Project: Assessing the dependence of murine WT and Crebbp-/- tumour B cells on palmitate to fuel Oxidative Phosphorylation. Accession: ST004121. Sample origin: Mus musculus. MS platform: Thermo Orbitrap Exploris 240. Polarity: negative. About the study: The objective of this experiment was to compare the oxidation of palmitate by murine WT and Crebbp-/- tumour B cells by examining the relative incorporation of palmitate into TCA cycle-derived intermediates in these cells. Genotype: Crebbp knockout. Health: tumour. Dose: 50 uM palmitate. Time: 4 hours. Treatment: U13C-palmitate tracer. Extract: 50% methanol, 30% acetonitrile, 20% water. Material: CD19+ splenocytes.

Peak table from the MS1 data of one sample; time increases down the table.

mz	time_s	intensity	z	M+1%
224.093	95	2.1e5	-	-
156.067	95	2.0e5	-	-
187.098	95	2.0e5	-	-
513.359	95	1.7e5	-	-
170.082	95	1.7e5	-	-
199.061	95	1.7e5	-	-
136.991	95	1.6e5	-	-
181.062	95	1.5e5	-	-
217.108	95	1.5e5	-	-
271.119	95	1.4e5	-	-
313.129	95	1.3e5	-	-
188.093	95	1.3e5	-	-
197.082	95	1.3e5	-	-
312.145	95	1.2e5	-	-
198.077	95	9.5e4	-	-
324.145	95	9.1e4	-	-
169.051	95	9.0e4	-	-
229.108	95	8.6e4	-	-
181.087	95	8.3e4	-	-
231.087	95	8.2e4	-	-
257.103	95	8.2e4	-	-
522.201	95	7.1e4	-	-
297.134	95	7.0e4	-	-
135.045	95	6.8e4	-	-
457.298	95	6.4e4	-	-
141.056	95	5.0e4	-	-
367.172	96	6.9e5	-	-
139.007	96	5.1e5	-	-
311.114	96	4.2e5	-	-
394.170	96	3.9e5	1	22
87.045	96	3.5e5	-	-
201.077	96	3.1e5	-	-
187.061	96	3.1e5	-	-
157.051	96	2.8e5	-	-
185.046	96	2.1e5	-	-
205.064	96	1.4e5	-	-
164.035	96	9.8e4	-	-
389.154	96	9.7e4	-	-
178.054	96	5.9e4	-	-
184.062	97	4.7e5	-	-
